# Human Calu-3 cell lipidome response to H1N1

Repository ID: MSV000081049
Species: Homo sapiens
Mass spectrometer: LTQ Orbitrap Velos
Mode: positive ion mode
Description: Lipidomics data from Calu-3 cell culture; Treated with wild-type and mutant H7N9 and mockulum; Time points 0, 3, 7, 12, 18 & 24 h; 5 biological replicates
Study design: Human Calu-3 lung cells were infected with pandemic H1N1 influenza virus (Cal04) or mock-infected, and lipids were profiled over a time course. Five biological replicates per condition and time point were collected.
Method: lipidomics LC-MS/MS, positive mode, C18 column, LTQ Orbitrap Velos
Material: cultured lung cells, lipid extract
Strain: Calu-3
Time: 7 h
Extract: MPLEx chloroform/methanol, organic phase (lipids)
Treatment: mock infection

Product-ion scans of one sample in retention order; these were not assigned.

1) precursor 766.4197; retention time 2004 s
[431.1264, 222]; [579.3818, 719]; [625.8400, 999]; [668.4902, 275]; [685.2241, 444]; [707.4695, 849]; [753.3102, 299]

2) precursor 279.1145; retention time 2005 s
[148.9979, 32]; [205.0581, 112]; [211.0860, 18]; [215.2646, 224]; [221.0489, 23]; [222.9682, 999]; [227.1932, 57]; [251.1064, 25]; [260.9503, 59]

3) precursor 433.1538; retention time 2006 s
[147.0066, 23]; [159.0646, 61]; [187.0820, 25]; [189.0638, 31]; [193.1099, 18]; [213.2360, 19]; [215.0916, 35]; [223.0555, 137]; [240.1071, 20]; [244.9254, 214]; [279.0625, 267]; [321.0007, 383]; [335.1907, 19]; [377.1668, 999]

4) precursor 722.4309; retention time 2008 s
[184.0889, 325]; [345.2263, 106]; [385.2195, 89]; [468.5071, 112]; [478.4013, 195]; [496.4268, 999]; [520.2173, 119]; [598.7164, 125]; [664.1522, 275]; [665.9149, 109]; [667.0464, 104]; [678.5153, 123]; [686.5983, 119]; [704.6033, 251]

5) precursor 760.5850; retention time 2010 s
[173.0855, 88]; [184.0071, 555]; [564.9384, 173]; [636.6990, 368]; [637.6515, 242]; [660.0928, 204]; [662.5356, 121]; [675.5707, 50]; [680.3600, 154]; [688.3621, 153]; [729.1381, 127]; [731.4368, 132]; [742.7155, 64]; [760.5913, 999]

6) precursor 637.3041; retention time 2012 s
[147.1166, 30]; [184.0727, 56]; [239.0468, 32]; [295.1076, 14]; [337.0231, 139]; [393.0856, 304]; [429.0229, 12]; [453.1006, 17]; [469.1171, 99]; [525.1796, 503]; [565.2307, 18]; [566.9911, 11]; [581.2419, 999]; [637.3050, 78]

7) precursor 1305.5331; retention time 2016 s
[629.1713, 14]; [668.2007, 13]; [669.1989, 50]; [683.2307, 152]; [684.2340, 263]; [685.2306, 999]; [1297.8093, 15]; [1305.5366, 23]

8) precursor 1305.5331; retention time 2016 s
[669.3189, 31]; [683.2755, 216]; [684.2797, 295]; [685.2560, 999]; [685.9810, 36]; [953.5186, 17]; [1037.5800, 15]

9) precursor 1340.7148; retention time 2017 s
[457.3229, 64]; [719.2396, 999]; [720.3102, 858]; [737.2433, 73]; [738.7656, 68]; [779.1761, 48]; [839.1119, 46]; [1054.6510, 141]; [1092.5800, 51]; [1167.1179, 76]; [1239.4695, 44]; [1255.5167, 138]; [1281.0117, 68]; [1322.7609, 274]

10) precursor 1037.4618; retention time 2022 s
[515.2408, 396]; [609.3902, 197]; [733.5183, 613]; [934.7915, 350]; [950.7736, 361]; [952.8551, 570]; [957.5144, 375]; [977.7577, 743]; [992.8739, 999]; [993.9178, 294]; [1002.6105, 462]; [1009.6832, 420]; [1020.6512, 581]; [1028.7875, 464]

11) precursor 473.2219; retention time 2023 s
[117.0101, 30]; [147.0203, 38]; [147.1169, 20]; [165.0308, 41]; [210.9917, 11]; [229.0022, 22]; [305.0345, 12]; [305.1299, 138]; [361.0898, 35]; [361.1929, 999]; [417.1584, 115]; [417.2552, 222]; [473.2208, 97]

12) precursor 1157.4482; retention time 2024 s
[110.8702, 11]; [290.3265, 13]; [340.3130, 19]; [479.0772, 22]; [481.0789, 86]; [544.6288, 12]; [587.0562, 12]; [683.2297, 65]; [684.2347, 190]; [685.2309, 999]; [695.1467, 13]; [759.7327, 14]; [1100.3960, 13]; [1101.3821, 280]

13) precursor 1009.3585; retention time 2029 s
[896.3572, 49]; [897.3114, 214]; [951.5459, 20]; [952.4192, 241]; [953.3552, 999]; [954.4868, 12]

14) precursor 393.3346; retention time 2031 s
[152.1223, 235]; [155.0026, 648]; [204.1678, 258]; [209.0797, 244]; [225.2521, 414]; [304.7636, 666]; [325.3832, 276]; [335.2824, 234]; [337.1220, 505]; [349.2916, 220]; [375.4463, 373]; [376.2978, 999]; [384.6789, 800]; [389.0544, 512]

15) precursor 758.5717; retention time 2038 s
[184.0039, 999]; [280.9971, 193]; [355.0855, 35]; [364.2806, 32]; [395.3821, 31]; [429.1728, 97]; [503.2010, 173]; [504.1564, 39]; [617.6354, 200]; [699.4988, 419]; [700.5585, 30]; [702.4697, 33]; [740.6155, 318]; [741.4008, 46]

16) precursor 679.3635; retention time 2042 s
[184.0574, 224]; [250.2765, 95]; [321.3500, 91]; [333.2102, 105]; [373.3765, 112]; [423.2654, 104]; [535.3429, 134]; [543.6068, 143]; [611.9901, 132]; [619.2788, 289]; [620.2700, 184]; [629.4195, 193]; [661.5032, 999]; [662.5389, 661]

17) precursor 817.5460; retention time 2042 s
[118.9196, 31]; [120.9660, 53]; [163.1119, 109]; [184.0730, 999]; [185.0764, 149]; [194.7953, 32]; [219.1741, 611]; [283.0227, 31]; [339.2892, 89]; [359.2581, 59]; [377.6522, 27]; [381.2396, 37]; [433.2252, 28]; [479.2141, 65]

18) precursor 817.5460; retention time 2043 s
[184.0478, 149]; [219.1680, 76]; [457.3364, 114]; [459.3307, 121]; [461.2479, 46]; [479.3033, 156]; [481.3399, 128]; [507.2592, 52]; [576.2969, 514]; [632.3231, 999]; [676.5978, 41]; [688.5077, 266]; [758.6522, 97]; [799.6116, 173]

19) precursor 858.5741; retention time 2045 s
[184.0831, 835]; [478.3418, 141]; [594.3769, 106]; [598.6509, 79]; [673.7998, 355]; [738.4482, 93]; [771.5690, 387]; [773.3898, 186]; [798.6854, 299]; [799.6277, 124]; [822.6500, 359]; [826.5964, 124]; [840.5972, 999]; [841.5942, 312]

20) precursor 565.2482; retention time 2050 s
[104.1071, 673]; [159.0803, 156]; [184.0732, 133]; [215.1427, 465]; [223.0515, 782]; [271.2052, 618]; [279.1143, 726]; [335.1766, 322]; [377.0904, 162]; [397.0597, 130]; [424.3860, 276]; [453.1228, 629]; [509.1848, 999]; [565.2468, 528]

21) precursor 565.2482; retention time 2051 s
[215.1585, 40]; [271.2664, 109]; [279.0976, 50]; [335.1482, 150]; [371.0642, 64]; [423.4273, 52]; [424.4119, 214]; [453.1137, 81]; [504.4536, 38]; [505.3151, 80]; [509.1823, 999]; [546.4715, 112]; [547.4466, 766]; [548.3690, 90]

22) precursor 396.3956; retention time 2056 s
[126.0249, 32]; [159.0802, 101]; [160.1837, 35]; [168.0140, 37]; [175.0150, 66]; [205.0399, 76]; [223.0514, 999]; [241.0621, 394]; [250.9321, 35]; [350.1861, 41]; [374.9911, 36]; [381.0137, 33]

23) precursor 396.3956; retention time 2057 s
[200.0942, 323]; [223.1172, 900]; [262.0907, 363]; [284.2466, 223]; [286.2305, 373]; [295.2259, 205]; [302.1712, 336]; [334.8238, 241]; [336.2213, 316]; [352.1460, 298]; [354.2377, 600]; [369.2936, 320]; [378.0837, 974]; [379.0697, 999]

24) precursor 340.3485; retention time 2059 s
[164.1823, 17]; [213.2459, 22]; [214.1625, 21]; [227.2806, 21]; [228.1694, 23]; [255.2258, 19]; [256.3001, 33]; [270.3298, 32]; [283.1833, 17]; [303.3188, 37]; [305.3118, 528]; [322.3246, 59]; [323.3315, 999]; [340.3522, 194]

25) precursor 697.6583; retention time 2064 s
[365.1129, 112]; [387.1522, 97]; [400.2612, 109]; [573.7338, 121]; [574.4510, 131]; [599.5400, 999]; [612.0423, 207]; [628.4451, 103]; [638.5566, 304]; [639.5062, 138]; [650.9993, 116]; [655.3869, 360]; [661.5680, 115]; [679.6944, 303]

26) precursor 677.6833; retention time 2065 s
[184.0757, 95]; [322.3802, 49]; [338.3589, 587]; [339.3301, 999]; [340.3830, 286]; [495.2805, 30]; [508.7489, 36]; [592.2495, 28]; [601.2459, 39]; [617.6086, 27]; [619.5234, 35]; [642.5670, 52]; [659.4456, 138]; [660.5436, 95]

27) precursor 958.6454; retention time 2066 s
[621.3645, 999]; [674.8796, 125]; [676.4327, 148]; [769.5179, 127]; [796.8732, 273]; [839.7091, 121]; [871.5291, 140]; [872.6239, 170]; [873.6858, 216]; [874.5511, 134]; [899.8551, 182]; [922.4073, 157]; [941.4796, 226]; [942.2557, 152]

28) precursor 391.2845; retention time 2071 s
[71.0574, 80]; [113.0805, 204]; [148.9747, 999]; [166.9784, 228]; [209.1303, 33]; [251.1402, 37]; [260.9584, 342]; [279.0967, 889]; [319.1828, 38]; [329.3425, 50]; [331.2635, 34]; [346.7052, 45]; [363.3351, 39]; [373.2621, 225]

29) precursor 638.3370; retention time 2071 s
[184.0745, 62]; [239.9029, 52]; [280.3422, 46]; [338.3332, 73]; [393.0797, 55]; [394.0887, 62]; [525.1786, 66]; [526.1839, 380]; [581.2377, 141]; [582.2452, 999]

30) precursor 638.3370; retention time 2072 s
[258.9421, 52]; [309.2427, 39]; [386.1182, 34]; [427.4210, 20]; [439.2022, 27]; [463.4239, 29]; [508.2071, 22]; [525.3550, 66]; [577.4794, 33]; [581.3928, 140]; [582.3500, 999]; [593.2213, 28]; [597.1757, 62]; [620.3240, 42]

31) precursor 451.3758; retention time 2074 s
[106.9016, 8]; [111.9224, 8]; [113.9200, 155]; [131.9305, 109]; [141.9278, 8]; [146.0042, 8]; [147.1164, 10]; [181.1945, 7]; [199.9541, 7]; [262.7868, 8]; [360.3247, 17]; [391.2630, 48]; [409.2743, 28]; [451.3750, 999]

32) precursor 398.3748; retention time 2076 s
[127.9889, 794]; [255.1223, 242]; [291.1780, 337]; [297.0237, 299]; [300.2612, 244]; [309.9773, 715]; [338.1277, 416]; [340.1468, 833]; [342.3415, 323]; [354.0325, 257]; [356.2824, 377]; [371.2207, 247]; [380.2311, 999]; [381.3727, 722]

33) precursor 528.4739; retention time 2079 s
[283.3069, 100]; [295.3304, 102]; [398.6969, 102]; [443.2861, 259]; [468.3468, 381]; [470.3271, 332]; [482.5824, 103]; [483.5687, 121]; [486.2303, 120]; [493.5425, 113]; [510.4143, 996]; [511.3289, 999]; [519.4236, 322]; [520.0367, 131]

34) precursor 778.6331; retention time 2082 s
[183.9859, 542]; [392.2881, 166]; [440.4493, 98]; [522.5782, 143]; [569.1266, 96]; [598.5559, 79]; [637.6066, 160]; [683.2701, 348]; [719.5243, 999]; [724.8840, 133]; [735.5818, 145]; [742.1798, 85]; [760.5339, 786]; [761.5160, 185]

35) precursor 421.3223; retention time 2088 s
[127.0253, 261]; [128.1401, 99]; [263.0033, 122]; [275.1461, 266]; [276.1342, 313]; [277.1509, 609]; [290.2883, 105]; [291.1245, 143]; [293.8610, 90]; [309.0911, 201]; [361.1846, 172]; [365.1373, 190]; [379.8032, 106]; [403.2456, 999]

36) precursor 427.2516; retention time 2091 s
[111.1332, 37]; [128.9791, 116]; [165.0213, 28]; [178.9700, 257]; [247.0052, 412]; [261.0243, 424]; [269.1743, 999]; [287.1776, 280]; [329.0821, 537]; [343.0715, 41]; [345.1586, 30]; [409.3081, 111]; [410.3219, 50]; [411.2908, 24]

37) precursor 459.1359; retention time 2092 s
[149.0449, 49]; [163.0606, 177]; [167.0552, 12]; [181.0709, 51]; [221.0843, 89]; [223.0635, 11]; [237.0793, 999]; [239.0949, 40]; [281.0510, 37]; [285.0096, 48]; [297.0458, 15]; [299.0616, 51]; [355.0701, 101]; [371.0645, 17]

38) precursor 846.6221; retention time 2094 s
[184.0788, 122]; [648.6251, 107]; [661.6923, 421]; [688.7202, 69]; [705.6045, 48]; [748.3940, 66]; [759.5745, 55]; [786.9097, 136]; [787.6447, 398]; [789.3245, 49]; [803.6669, 71]; [810.7249, 135]; [828.6079, 999]; [829.7855, 89]

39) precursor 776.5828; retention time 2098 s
[184.0700, 470]; [520.2764, 22]; [591.5809, 158]; [613.4609, 21]; [617.7011, 28]; [635.6885, 24]; [661.5367, 24]; [678.6735, 35]; [679.5240, 22]; [717.5214, 40]; [718.6918, 34]; [740.4020, 26]; [758.6274, 999]; [759.5060, 34]

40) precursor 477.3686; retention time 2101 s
[155.0243, 107]; [165.1335, 98]; [193.1599, 112]; [209.0171, 90]; [351.1724, 103]; [374.4449, 110]; [401.6952, 95]; [415.1349, 290]; [419.3614, 487]; [432.9351, 157]; [435.1507, 306]; [441.1836, 150]; [459.3158, 999]; [460.3108, 798]

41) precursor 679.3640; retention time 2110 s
[184.0481, 305]; [340.8857, 128]; [496.5747, 103]; [521.5286, 193]; [593.9294, 246]; [618.8155, 172]; [635.9055, 104]; [637.1340, 143]; [643.5292, 237]; [656.5304, 120]; [661.4211, 999]; [662.4597, 535]; [665.8102, 117]; [670.3760, 130]

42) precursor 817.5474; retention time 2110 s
[120.9659, 293]; [184.0730, 999]; [185.0779, 88]; [283.0196, 70]; [313.2733, 559]; [385.2746, 324]; [391.8327, 50]; [407.2560, 322]; [433.2311, 222]; [505.2323, 213]; [546.0999, 51]; [692.2805, 54]; [712.8745, 48]; [776.6644, 48]

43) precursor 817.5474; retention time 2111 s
[185.0799, 34]; [407.4025, 36]; [431.2924, 40]; [433.2479, 304]; [459.2383, 40]; [505.2703, 999]; [507.2636, 83]; [632.6538, 63]; [685.9408, 36]; [717.6193, 46]; [758.6741, 76]; [773.3993, 35]; [798.8446, 50]; [799.6084, 161]

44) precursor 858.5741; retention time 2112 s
[183.9449, 999]; [508.5283, 134]; [594.6587, 81]; [673.5211, 224]; [771.4446, 309]; [778.3911, 92]; [790.7675, 85]; [798.8622, 113]; [799.6027, 248]; [822.6426, 153]; [830.4036, 80]; [840.1621, 260]; [841.2340, 295]; [849.8727, 169]

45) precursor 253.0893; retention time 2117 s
[123.0643, 75]; [151.0969, 147]; [169.1028, 84]; [175.0211, 155]; [176.9919, 132]; [179.1623, 102]; [193.0333, 538]; [194.9499, 888]; [197.1502, 97]; [207.1581, 170]; [210.9113, 744]; [217.1187, 240]; [235.1319, 999]; [235.8710, 87]

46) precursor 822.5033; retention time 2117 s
[146.9814, 6]; [184.0730, 179]; [185.0762, 6]; [198.7769, 6]; [219.1736, 39]; [343.1622, 11]; [386.1682, 507]; [604.3350, 485]; [639.4957, 43]; [681.5172, 6]; [724.5336, 10]; [763.4865, 14]; [822.5012, 999]

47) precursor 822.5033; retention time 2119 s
[183.9968, 18]; [386.1558, 283]; [604.4127, 999]; [605.5248, 13]; [639.6707, 25]; [724.6833, 34]; [735.4497, 14]; [763.5818, 95]; [766.5170, 11]; [780.5565, 16]; [804.5670, 27]

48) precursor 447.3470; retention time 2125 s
[99.0859, 142]; [141.1380, 791]; [289.1678, 999]; [299.3011, 104]; [307.1653, 384]; [371.3618, 102]; [387.3143, 312]; [391.2479, 300]; [401.6772, 137]; [403.4136, 140]; [411.4290, 191]; [429.2454, 684]; [430.1987, 393]; [431.1509, 581]

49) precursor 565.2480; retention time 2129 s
[171.1481, 30]; [271.2294, 38]; [335.2194, 40]; [371.1169, 62]; [423.5115, 30]; [424.4482, 97]; [453.1297, 56]; [505.3153, 23]; [509.2123, 999]; [510.2284, 38]; [535.3423, 84]; [546.4873, 106]; [547.5146, 388]; [548.3882, 101]

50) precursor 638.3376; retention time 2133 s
[283.1618, 62]; [300.8562, 37]; [311.3347, 96]; [526.3859, 43]; [553.6827, 34]; [575.7086, 59]; [576.5543, 30]; [578.4704, 53]; [581.3330, 236]; [582.3291, 999]; [620.4681, 132]; [621.3958, 839]; [623.4599, 32]; [629.5867, 57]

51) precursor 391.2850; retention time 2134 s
[113.1349, 283]; [148.9592, 818]; [167.0604, 107]; [251.0977, 32]; [260.2691, 41]; [261.0903, 214]; [277.9017, 33]; [279.0750, 999]; [309.1340, 11]; [331.1085, 10]; [333.2782, 15]; [363.0924, 15]; [373.2517, 80]; [374.1260, 24]

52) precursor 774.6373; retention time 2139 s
[184.0062, 999]; [185.1204, 15]; [492.4424, 16]; [550.2838, 24]; [589.7670, 29]; [592.5593, 37]; [714.4448, 20]; [715.7341, 23]; [731.5533, 22]; [738.4468, 16]; [747.1637, 17]; [756.6743, 266]; [757.5603, 44]; [765.9604, 24]

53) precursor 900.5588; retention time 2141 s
[136.9240, 39]; [184.0732, 999]; [224.2371, 49]; [277.8932, 40]; [286.9902, 68]; [334.2341, 44]; [371.1200, 48]; [381.2729, 50]; [498.7372, 42]; [794.1783, 48]; [807.6812, 41]

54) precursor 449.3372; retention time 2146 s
[295.1016, 64]; [336.8520, 31]; [346.8640, 57]; [375.2294, 44]; [388.6938, 41]; [389.3469, 61]; [390.4482, 32]; [393.1055, 176]; [407.3437, 27]; [413.2641, 35]; [431.4411, 225]; [432.3564, 65]; [443.4483, 62]; [449.3435, 999]

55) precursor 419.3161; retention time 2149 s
[71.0977, 42]; [99.1078, 22]; [113.0471, 58]; [127.0772, 398]; [141.1723, 111]; [148.9499, 78]; [261.0793, 197]; [273.1181, 11]; [275.0598, 999]; [279.1589, 19]; [289.0981, 203]; [293.0999, 141]; [307.1910, 33]; [401.2409, 13]

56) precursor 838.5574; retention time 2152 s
[109.1426, 63]; [158.1868, 53]; [184.0730, 999]; [207.9976, 292]; [316.7930, 64]; [333.2328, 54]; [384.1541, 84]; [401.2887, 64]; [402.1634, 253]; [549.2992, 49]; [602.3200, 109]; [620.3297, 390]; [655.6153, 110]; [793.7877, 56]

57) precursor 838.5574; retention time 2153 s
[184.0939, 103]; [402.1859, 213]; [437.3138, 296]; [509.2437, 779]; [602.3089, 413]; [620.3593, 999]; [653.6204, 427]; [655.5847, 185]; [740.6073, 147]; [778.7006, 122]; [779.6309, 818]; [782.6011, 124]; [820.5225, 397]; [821.5929, 131]

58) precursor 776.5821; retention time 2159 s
[184.0882, 938]; [185.0951, 66]; [577.5511, 47]; [591.6180, 264]; [630.3914, 46]; [678.7679, 42]; [681.4834, 42]; [716.4617, 95]; [717.5581, 45]; [733.6436, 115]; [746.2845, 47]; [758.6450, 999]; [759.7023, 53]; [761.5684, 83]

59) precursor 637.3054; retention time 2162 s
[147.1166, 40]; [184.0728, 92]; [239.0453, 26]; [277.8773, 14]; [294.1323, 14]; [295.1092, 17]; [311.2967, 19]; [337.0233, 152]; [393.0854, 286]; [469.1183, 83]; [525.1793, 526]; [581.2419, 999]; [634.0207, 13]; [637.3036, 129]

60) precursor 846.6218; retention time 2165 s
[184.0520, 86]; [459.3819, 112]; [507.3987, 114]; [510.7309, 65]; [606.4498, 101]; [661.7018, 636]; [663.5835, 77]; [690.6218, 80]; [761.6475, 74]; [787.5437, 999]; [803.3289, 87]; [810.8119, 74]; [828.7144, 777]; [829.6924, 77]

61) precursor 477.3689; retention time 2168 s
[351.1526, 110]; [365.2877, 162]; [391.7940, 142]; [403.4836, 162]; [413.9301, 90]; [416.3086, 136]; [417.3084, 177]; [418.4200, 92]; [419.3405, 157]; [431.7382, 107]; [441.4364, 201]; [459.3734, 831]; [460.3520, 999]; [469.1454, 231]

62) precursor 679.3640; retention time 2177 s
[184.1415, 849]; [185.0880, 429]; [472.1071, 239]; [510.4315, 275]; [563.8335, 279]; [590.8125, 377]; [617.3071, 326]; [623.4532, 377]; [630.7440, 265]; [643.7302, 308]; [647.6493, 312]; [660.5232, 370]; [661.5494, 926]; [662.6007, 999]

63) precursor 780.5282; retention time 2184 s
[184.0032, 220]; [542.3806, 37]; [597.4569, 217]; [601.9623, 32]; [631.6344, 32]; [639.5504, 89]; [718.4934, 57]; [720.5322, 155]; [721.5728, 999]; [722.6086, 37]; [724.1458, 49]; [737.7533, 61]; [762.5778, 195]; [763.5353, 126]

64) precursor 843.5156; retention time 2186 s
[120.9663, 601]; [184.0732, 412]; [185.0762, 32]; [195.0029, 117]; [283.0188, 105]; [337.2740, 45]; [339.2893, 999]; [361.2714, 94]; [385.2737, 687]; [407.2557, 839]; [459.2483, 439]; [487.2210, 50]; [505.2325, 784]; [507.2537, 35]

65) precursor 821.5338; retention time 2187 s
[184.0729, 999]; [218.8380, 65]; [230.1528, 60]; [263.7523, 76]; [311.2382, 117]; [327.1725, 181]; [339.2890, 337]; [345.1802, 78]; [385.2743, 113]; [487.7686, 63]; [638.4805, 154]; [723.5298, 305]; [734.5203, 212]; [787.2051, 74]

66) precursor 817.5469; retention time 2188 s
[172.2145, 39]; [184.0730, 999]; [185.0763, 137]; [195.0024, 314]; [313.2738, 54]; [380.2430, 63]; [399.2095, 37]; [430.9961, 39]; [433.2307, 77]; [435.0040, 38]; [505.2336, 127]; [578.0654, 39]; [645.4691, 40]; [661.2467, 38]

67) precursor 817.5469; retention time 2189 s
[184.0320, 189]; [349.1649, 79]; [380.3336, 113]; [433.3458, 141]; [505.2439, 754]; [632.6592, 179]; [645.5563, 999]; [688.3810, 188]; [719.5208, 146]; [757.4948, 107]; [758.6290, 309]; [760.5166, 74]; [773.5303, 112]; [799.6149, 589]

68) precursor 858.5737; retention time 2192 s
[184.0794, 999]; [503.3353, 355]; [508.4545, 317]; [594.7349, 137]; [672.4335, 114]; [756.8906, 186]; [771.6541, 548]; [798.6232, 351]; [799.5861, 410]; [819.1359, 119]; [822.6724, 156]; [826.6997, 219]; [840.6182, 476]; [841.7172, 200]

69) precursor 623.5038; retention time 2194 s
[184.0340, 94]; [185.1092, 73]; [267.2043, 76]; [269.1634, 103]; [319.1959, 77]; [337.1937, 999]; [339.2173, 763]; [433.2159, 65]; [435.1773, 65]; [455.4089, 69]; [563.2322, 124]; [566.3334, 110]; [567.3126, 369]; [605.2491, 179]

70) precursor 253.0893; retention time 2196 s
[141.1089, 47]; [151.0731, 47]; [174.9370, 117]; [176.9983, 132]; [183.1424, 45]; [193.0494, 547]; [194.9752, 897]; [197.0747, 87]; [207.2063, 131]; [210.9539, 861]; [217.2256, 209]; [225.1762, 89]; [235.0674, 999]; [236.0034, 58]

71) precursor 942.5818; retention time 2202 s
[390.1031, 412]; [585.9932, 341]; [606.1913, 378]; [646.7673, 348]; [660.4371, 409]; [683.5342, 382]; [780.7599, 469]; [791.5419, 367]; [857.5710, 999]; [882.5624, 481]; [886.9081, 386]; [924.6628, 856]; [925.4122, 656]; [933.9399, 341]

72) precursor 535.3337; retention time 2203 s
[367.1454, 157]; [423.2081, 999]; [479.2701, 162]

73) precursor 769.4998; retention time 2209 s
[120.9662, 768]; [184.0731, 596]; [185.0769, 70]; [195.0027, 127]; [311.2579, 973]; [313.2736, 205]; [333.2399, 117]; [337.2733, 197]; [339.2889, 999]; [361.2712, 89]; [431.2165, 652]; [433.2326, 118]; [457.2320, 110]; [459.2477, 576]

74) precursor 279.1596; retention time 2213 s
[148.9723, 297]; [167.0455, 240]; [180.0230, 47]; [197.1432, 57]; [201.1992, 79]; [203.1158, 69]; [203.9972, 46]; [205.1179, 999]; [219.0471, 202]; [223.1445, 166]; [237.0816, 203]; [243.2134, 98]; [251.1772, 95]; [261.2206, 655]

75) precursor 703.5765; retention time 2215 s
[184.0155, 579]; [365.2946, 64]; [428.1904, 57]; [484.3386, 73]; [485.1762, 182]; [538.4472, 68]; [619.2803, 87]; [631.2578, 59]; [643.3928, 98]; [647.3167, 69]; [672.4185, 63]; [685.4270, 184]; [686.4743, 274]; [703.5848, 999]

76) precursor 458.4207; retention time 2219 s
[174.0783, 118]; [325.3087, 999]; [326.3917, 107]; [440.4408, 65]; [441.4330, 36]

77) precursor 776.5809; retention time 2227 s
[183.9929, 999]; [185.1938, 62]; [560.4922, 37]; [591.6862, 131]; [593.5715, 41]; [652.6628, 41]; [678.7825, 52]; [689.4850, 31]; [691.4520, 44]; [733.5714, 46]; [735.0815, 33]; [748.4161, 31]; [758.6194, 541]; [759.4637, 48]

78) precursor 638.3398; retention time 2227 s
[184.0730, 84]; [196.9053, 30]; [283.2615, 51]; [311.2953, 51]; [333.2329, 30]; [393.0858, 92]; [394.0877, 49]; [525.1824, 65]; [526.1835, 337]; [534.3254, 29]; [542.0974, 29]; [572.2723, 29]; [581.2417, 117]; [582.2457, 999]

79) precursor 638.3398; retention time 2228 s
[309.2846, 15]; [526.2585, 21]; [535.0590, 16]; [553.6725, 24]; [578.2176, 36]; [581.2758, 105]; [582.2520, 999]; [583.1511, 14]; [592.2020, 13]; [594.5659, 11]; [619.9086, 28]; [620.6335, 10]; [621.4128, 12]; [629.3751, 36]

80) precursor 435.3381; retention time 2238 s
[127.1246, 77]; [128.1226, 52]; [141.1302, 91]; [210.9327, 125]; [212.9258, 49]; [276.1324, 65]; [277.1668, 70]; [294.1207, 78]; [295.2032, 70]; [320.9464, 306]; [322.8747, 999]; [323.8904, 69]; [324.9335, 299]; [417.3912, 135]

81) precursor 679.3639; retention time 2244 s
[133.0849, 34]; [156.9860, 29]; [184.0729, 999]; [185.0768, 277]; [186.0773, 190]; [187.0822, 36]; [201.8894, 29]; [202.1589, 32]; [206.9664, 28]; [222.2087, 32]; [355.1560, 35]; [555.6102, 33]; [605.8505, 31]; [650.1736, 34]

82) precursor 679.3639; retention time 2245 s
[184.0621, 999]; [185.1002, 122]; [298.2626, 179]; [311.3110, 119]; [491.5705, 155]; [572.2448, 122]; [581.5892, 158]; [591.8414, 134]; [593.7932, 254]; [619.2969, 211]; [620.9317, 178]; [661.3381, 618]; [662.4016, 484]; [670.8701, 204]

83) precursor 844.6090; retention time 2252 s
[120.9660, 32]; [184.0730, 999]; [185.0768, 27]; [252.2683, 93]; [264.2682, 850]; [282.2791, 111]; [340.2926, 28]; [408.2599, 32]; [459.2490, 51]; [460.2513, 27]; [504.5136, 59]; [505.2328, 85]; [506.2347, 99]; [520.5073, 70]

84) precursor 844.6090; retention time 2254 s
[184.0061, 223]; [264.2121, 878]; [459.3604, 338]; [460.3050, 195]; [502.6053, 819]; [504.4581, 195]; [505.3302, 999]; [506.2763, 772]; [520.5319, 888]; [659.6832, 353]; [682.6941, 78]; [785.0518, 70]; [785.6614, 136]; [826.7598, 819]

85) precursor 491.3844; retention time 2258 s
[339.7653, 129]; [358.4193, 166]; [392.3435, 124]; [406.0548, 102]; [417.3064, 124]; [431.7553, 148]; [433.2987, 335]; [443.3886, 177]; [450.2807, 105]; [457.2204, 112]; [473.3354, 999]; [474.2621, 290]; [482.8619, 166]; [491.3781, 864]

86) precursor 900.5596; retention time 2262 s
[335.3486, 130]; [535.3257, 124]; [706.0811, 107]; [710.3591, 97]; [715.6107, 238]; [779.6940, 99]; [780.6938, 132]; [813.5879, 277]; [841.5896, 774]; [842.5583, 230]; [855.8698, 109]; [862.4398, 136]; [864.6017, 151]; [882.8303, 999]

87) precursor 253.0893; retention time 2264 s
[99.1160, 50]; [109.1206, 87]; [151.1244, 62]; [168.9631, 65]; [174.9874, 174]; [177.0034, 143]; [191.1788, 52]; [193.0571, 514]; [195.0603, 668]; [207.1070, 164]; [210.9620, 775]; [217.0915, 168]; [235.1461, 999]; [236.1447, 59]

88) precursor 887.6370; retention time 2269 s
[283.0451, 316]; [286.9205, 322]; [455.4485, 482]; [560.3306, 203]; [601.3925, 181]; [627.5144, 337]; [802.0107, 419]; [802.6857, 226]; [813.4502, 260]; [825.4568, 198]; [827.7166, 251]; [831.5074, 378]; [869.6440, 999]; [873.2965, 182]

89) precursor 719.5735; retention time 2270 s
[184.0129, 999]; [184.9914, 59]; [357.2579, 57]; [435.2728, 58]; [478.3361, 67]; [524.4175, 95]; [534.3060, 56]; [621.5570, 63]; [631.4224, 55]; [661.6517, 57]; [677.6324, 75]; [687.1089, 61]; [701.6497, 869]; [702.5795, 85]

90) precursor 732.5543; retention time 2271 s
[183.9887, 999]; [476.4334, 41]; [478.5032, 37]; [483.4858, 28]; [496.4222, 50]; [547.3119, 40]; [608.5945, 28]; [672.7021, 118]; [673.6453, 106]; [676.4708, 56]; [688.6588, 72]; [713.5591, 48]; [714.6198, 107]; [715.4656, 45]

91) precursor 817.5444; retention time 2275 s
[381.3119, 123]; [461.1681, 999]; [462.2840, 154]; [463.3035, 980]; [464.3490, 108]; [479.4009, 147]; [481.2222, 120]; [513.4542, 70]; [599.3279, 372]; [645.5598, 145]; [719.7183, 165]; [758.7085, 67]; [785.6095, 200]; [799.7485, 321]
